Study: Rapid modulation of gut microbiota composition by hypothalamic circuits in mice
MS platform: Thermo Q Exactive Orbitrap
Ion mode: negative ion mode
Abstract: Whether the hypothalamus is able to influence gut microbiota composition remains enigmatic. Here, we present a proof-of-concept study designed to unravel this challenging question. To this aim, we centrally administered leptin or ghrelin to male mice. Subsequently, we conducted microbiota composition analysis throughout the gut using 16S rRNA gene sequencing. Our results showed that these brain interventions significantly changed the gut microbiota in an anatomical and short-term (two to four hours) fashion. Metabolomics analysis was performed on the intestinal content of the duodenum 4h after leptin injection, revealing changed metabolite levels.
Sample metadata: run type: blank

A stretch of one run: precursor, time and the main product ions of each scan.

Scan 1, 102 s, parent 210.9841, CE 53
68.996	100
91.991	23
109.361	14
55.704	14
134.256	14
88.496	13
58.385	13
51.848	13
52.804	12

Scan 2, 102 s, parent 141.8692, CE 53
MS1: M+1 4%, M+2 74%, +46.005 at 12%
141.870	100
99.927	37
91.990	36
83.883	27

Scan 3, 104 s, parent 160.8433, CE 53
160.843	100
91.988	1

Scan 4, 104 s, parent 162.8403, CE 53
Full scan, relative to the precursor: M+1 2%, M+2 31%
162.840	100
61.988	3
118.994	2

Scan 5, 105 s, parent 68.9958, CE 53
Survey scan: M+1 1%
61.043	100
62.227	92

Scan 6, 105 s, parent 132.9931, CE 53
68.996	100
112.987	17

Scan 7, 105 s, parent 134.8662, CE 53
134.867	100
99.927	8
91.993	1

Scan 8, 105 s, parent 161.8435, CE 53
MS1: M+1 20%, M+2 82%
161.844	100
143.867	80
115.923	51
91.992	41
61.989	24
97.031	17
66.901	16

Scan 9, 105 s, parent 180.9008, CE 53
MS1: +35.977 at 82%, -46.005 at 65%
92.921	100
83.026	12
136.911	12
76.914	7

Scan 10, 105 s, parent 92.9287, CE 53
65.015	100
92.929	64
64.007	44
65.999	36

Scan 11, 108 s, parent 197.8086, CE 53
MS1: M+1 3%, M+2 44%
162.841	100
160.843	41
197.809	39
61.988	29
68.996	7
91.993	4

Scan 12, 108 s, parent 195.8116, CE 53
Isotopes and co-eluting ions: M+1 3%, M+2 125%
160.843	100
195.812	22
178.904	4
61.988	3
158.848	2

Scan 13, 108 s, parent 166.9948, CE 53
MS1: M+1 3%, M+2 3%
68.996	100
132.869	17
91.989	3
63.065	3
80.028	3

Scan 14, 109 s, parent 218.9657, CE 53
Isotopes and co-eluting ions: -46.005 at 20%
68.996	100
154.948	46
61.988	37
112.987	24
192.768	6
76.970	5
104.876	4

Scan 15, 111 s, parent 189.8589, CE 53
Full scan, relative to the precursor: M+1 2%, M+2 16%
61.988	100
143.866	56
161.877	40
189.859	6

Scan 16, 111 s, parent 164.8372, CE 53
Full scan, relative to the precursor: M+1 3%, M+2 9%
164.837	100
96.961	5
91.989	3
91.994	2
105.021	1
62.076	1
57.956	1

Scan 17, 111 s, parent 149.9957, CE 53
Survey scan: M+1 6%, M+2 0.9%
149.996	100
106.006	58
108.517	17
90.224	16
53.004	15
54.777	13
54.542	13
54.688	12

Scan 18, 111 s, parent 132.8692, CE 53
68.996	100
132.869	68
112.987	19

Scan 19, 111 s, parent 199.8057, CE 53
162.840	100
164.837	87
199.806	50
61.988	19
91.990	8
89.029	5
51.056	4
53.013	4

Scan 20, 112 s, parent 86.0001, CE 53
86.000	100
62.955	6
56.233	5
80.103	5

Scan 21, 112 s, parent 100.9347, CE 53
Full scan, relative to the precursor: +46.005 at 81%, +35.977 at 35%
100.935	100
66.357	23
84.724	21
88.702	21
56.767	21
65.357	20
62.637	19
84.014	18

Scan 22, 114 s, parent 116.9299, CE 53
99.927	100
116.930	50
73.030	4

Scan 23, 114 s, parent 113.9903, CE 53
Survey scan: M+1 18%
68.996	100
69.999	86
91.992	8
58.628	5
90.173	5
78.322	5
87.402	5
66.527	5
76.327	4

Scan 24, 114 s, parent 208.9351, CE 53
154.949	100
91.993	75
68.996	74
70.832	66
61.237	64
57.205	58
74.769	57
80.582	55
53.229	52
70.373	50

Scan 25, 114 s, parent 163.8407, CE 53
66.010	100
163.841	48
61.988	16
91.990	13
131.868	10
61.023	7

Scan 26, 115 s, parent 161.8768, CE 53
143.867	100
161.877	71
115.922	60
99.927	38
61.988	34
91.991	21
57.955	17
70.099	16

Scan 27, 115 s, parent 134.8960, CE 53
134.896	100
99.927	74
91.991	12

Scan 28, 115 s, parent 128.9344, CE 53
84.944	100
99.927	25
51.341	13
87.246	12
61.690	12
91.991	12
84.327	12
65.513	11
104.262	11
85.257	11
81.661	10

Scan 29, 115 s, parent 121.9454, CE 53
61.988	100
55.076	3
54.976	3

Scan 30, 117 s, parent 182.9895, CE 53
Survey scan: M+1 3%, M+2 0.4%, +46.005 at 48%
68.996	100
112.987	26

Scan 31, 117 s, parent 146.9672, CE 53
61.988	100
87.926	3
91.990	2

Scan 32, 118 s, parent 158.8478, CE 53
158.848	100
68.996	74
91.991	12
122.085	7

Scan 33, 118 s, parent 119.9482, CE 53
61.988	100
91.991	3

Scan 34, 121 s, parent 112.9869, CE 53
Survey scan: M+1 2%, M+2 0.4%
68.996	100
112.987	4

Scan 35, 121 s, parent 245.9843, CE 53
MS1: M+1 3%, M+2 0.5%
61.988	100

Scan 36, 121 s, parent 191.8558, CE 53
61.988	100
145.864	52
163.874	35
66.010	11
92.999	8
91.990	8
65.084	4
135.170	4
63.993	3
50.034	3

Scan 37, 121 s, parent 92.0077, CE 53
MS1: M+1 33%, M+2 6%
67.260	100
73.673	76
71.465	68
76.845	65
51.970	65
51.634	61

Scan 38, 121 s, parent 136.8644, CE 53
136.864	100
99.927	8
92.921	8
93.036	8
91.992	5
65.998	5
133.173	5
63.994	3
74.896	3

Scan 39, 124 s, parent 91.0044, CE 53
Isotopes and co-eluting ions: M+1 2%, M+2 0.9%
73.573	100
79.300	97
52.961	90
72.847	90

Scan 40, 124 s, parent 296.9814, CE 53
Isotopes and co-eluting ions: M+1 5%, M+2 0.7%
68.996	100
112.987	15

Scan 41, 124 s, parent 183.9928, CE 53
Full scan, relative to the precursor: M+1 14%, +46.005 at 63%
68.996	100
69.999	49
113.990	20
112.987	12
137.906	5
91.992	3

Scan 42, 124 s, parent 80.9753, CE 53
72.612	100

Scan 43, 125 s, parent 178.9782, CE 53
84.991	100
158.953	18
100.927	11
100.110	6
64.962	5
53.981	5
56.910	5

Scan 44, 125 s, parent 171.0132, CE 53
79.958	100
171.013	40
126.883	21
107.052	13
68.996	11
136.864	8
134.866	7
76.958	5
91.990	4
61.988	3
67.083	3
119.017	3
50.080	3

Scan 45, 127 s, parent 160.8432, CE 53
160.843	100
91.991	1

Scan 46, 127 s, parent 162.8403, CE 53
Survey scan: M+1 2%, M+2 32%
162.841	100
118.994	3
61.988	3

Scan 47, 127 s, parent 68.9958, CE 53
52.457	100
58.503	95

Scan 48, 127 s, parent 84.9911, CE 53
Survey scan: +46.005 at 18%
84.991	100
62.393	3
55.641	3

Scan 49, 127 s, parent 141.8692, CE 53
141.869	100
99.927	79
63.016	39
67.007	36

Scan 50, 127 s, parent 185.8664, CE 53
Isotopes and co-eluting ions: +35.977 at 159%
61.988	100
139.874	53
157.886	35
139.905	30
120.084	9
112.984	9
69.926	8

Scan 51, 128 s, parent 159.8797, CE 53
141.870	100
159.880	55
61.989	29
91.992	22
65.066	13
68.880	12
